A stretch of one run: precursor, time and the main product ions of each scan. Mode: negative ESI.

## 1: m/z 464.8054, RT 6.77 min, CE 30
very strong | 128.959
medium | 212.778

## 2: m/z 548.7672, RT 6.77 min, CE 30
very strong | 128.959
medium | 212.920 296.881

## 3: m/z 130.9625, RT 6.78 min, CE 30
very strong | 75.757 77.580 88.269 92.222

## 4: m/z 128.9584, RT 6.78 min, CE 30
very strong | 76.644 109.504

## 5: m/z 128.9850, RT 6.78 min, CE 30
very strong | 57.890 59.619 72.910 76.105 90.576 93.319

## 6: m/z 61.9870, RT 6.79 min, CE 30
very strong | 61.987

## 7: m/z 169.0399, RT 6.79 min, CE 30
very strong | 169.040
weak | 168.994

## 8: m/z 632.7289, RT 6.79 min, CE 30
very strong | 128.959
medium | 212.920 214.062 296.883

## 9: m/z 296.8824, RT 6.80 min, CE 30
very strong | 128.959

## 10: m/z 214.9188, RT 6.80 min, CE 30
very strong | 128.959 130.956
medium | 139.017

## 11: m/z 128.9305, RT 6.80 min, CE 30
very strong | 51.078 53.922 56.029 57.062 58.913 66.041 77.988 79.989 84.996 91.994 98.109 102.947 112.029 124.133

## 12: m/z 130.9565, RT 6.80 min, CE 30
very strong | 54.352 56.532 57.644 57.851 79.816 84.957

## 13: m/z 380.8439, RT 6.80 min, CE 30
very strong | 128.959

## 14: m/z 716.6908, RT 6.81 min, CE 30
very strong | 128.959
strong | 296.883
medium | 212.921

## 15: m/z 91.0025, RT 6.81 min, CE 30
very strong | 52.297 63.490 70.077

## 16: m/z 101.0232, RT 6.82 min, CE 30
very strong | 61.579 73.028 90.617 101.023

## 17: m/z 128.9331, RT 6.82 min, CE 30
very strong | 52.064 63.893 65.973 70.058 74.976 95.996 98.046 119.096 123.138 123.978 125.080

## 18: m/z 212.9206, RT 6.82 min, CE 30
very strong | 128.959

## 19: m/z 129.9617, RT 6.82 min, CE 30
very strong | 52.284 63.958 64.579 89.425 89.579

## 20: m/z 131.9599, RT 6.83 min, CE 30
very strong | 53.582 58.968 59.424 60.664 62.575 75.419 77.296 120.904

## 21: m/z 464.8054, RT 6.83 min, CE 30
very strong | 128.959

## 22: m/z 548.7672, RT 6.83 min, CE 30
very strong | 128.959
medium | 212.921 296.883

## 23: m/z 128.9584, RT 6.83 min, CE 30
very strong | 56.714 80.157

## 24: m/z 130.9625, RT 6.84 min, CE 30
very strong | 55.566 78.497

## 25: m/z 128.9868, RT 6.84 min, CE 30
very strong | 63.706 71.419 113.440

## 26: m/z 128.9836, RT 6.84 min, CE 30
very strong | 59.229 82.254 87.131 116.385 122.657

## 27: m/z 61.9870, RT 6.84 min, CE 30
very strong | 61.987

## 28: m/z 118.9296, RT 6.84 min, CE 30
very strong | 76.409 115.857

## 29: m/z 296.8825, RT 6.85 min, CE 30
very strong | 128.959

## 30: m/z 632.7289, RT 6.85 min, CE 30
very strong | 128.959
strong | 296.883
medium | 212.921

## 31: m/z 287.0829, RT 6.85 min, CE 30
very strong | 287.083
medium | 213.987 272.060
weak | 118.929 284.142

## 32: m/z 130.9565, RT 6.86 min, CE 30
very strong | 64.278 69.891

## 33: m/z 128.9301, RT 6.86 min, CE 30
very strong | 68.276 101.744 107.369 123.468 124.302

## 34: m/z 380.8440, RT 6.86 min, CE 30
very strong | 128.959

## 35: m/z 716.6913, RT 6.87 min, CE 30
very strong | 128.959
strong | 296.883
medium | 212.921 380.844

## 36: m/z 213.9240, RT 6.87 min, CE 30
very strong | 130.086
strong | 128.958 129.962
medium | 148.113 181.823

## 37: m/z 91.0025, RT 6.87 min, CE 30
very strong | 69.911 70.523 73.509

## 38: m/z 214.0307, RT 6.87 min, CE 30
very strong | 130.086
strong | 129.962
medium | 128.959

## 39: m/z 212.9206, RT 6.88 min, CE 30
very strong | 128.959

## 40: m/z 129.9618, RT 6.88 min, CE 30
very strong | 56.685 71.780 74.240 74.785

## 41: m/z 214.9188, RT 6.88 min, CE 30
very strong | 128.959 130.956
medium | 131.090

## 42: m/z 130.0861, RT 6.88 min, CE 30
very strong | 130.086
medium | 72.388
weak | 51.594 55.047 57.305 87.416 90.748 91.740

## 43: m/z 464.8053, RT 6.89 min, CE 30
very strong | 128.959

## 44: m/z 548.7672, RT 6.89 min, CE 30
very strong | 128.959
medium | 212.921 296.883

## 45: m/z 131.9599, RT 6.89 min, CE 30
very strong | 53.562 64.381

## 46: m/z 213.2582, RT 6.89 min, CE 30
very strong | 128.959

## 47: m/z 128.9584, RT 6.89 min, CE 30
very strong | 50.241 51.406 58.411 94.287

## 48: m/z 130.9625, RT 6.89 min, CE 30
very strong | 60.318 64.807 127.647

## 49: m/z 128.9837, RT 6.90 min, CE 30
very strong | 52.043 76.660

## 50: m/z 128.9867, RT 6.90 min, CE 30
very strong | 54.666 65.918 68.524 71.440 119.516

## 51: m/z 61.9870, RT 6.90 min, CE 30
very strong | 61.987

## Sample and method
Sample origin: Arabidopsis thaliana
Mass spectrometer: Thermo Q Exactive HF hybrid Orbitrap
Preparation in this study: Lyophilized tissue extracted with methanol/MTBE/water; lipids on CSH C18 positive mode, polar metabolites on BEH amide HILIC in positive and negative mode, Thermo Q Exactive HF.
Method: HILIC amide, negative mode
Material: plant tissue
Data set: Arabidopsis Nit1 knockout metabolomics
Accession: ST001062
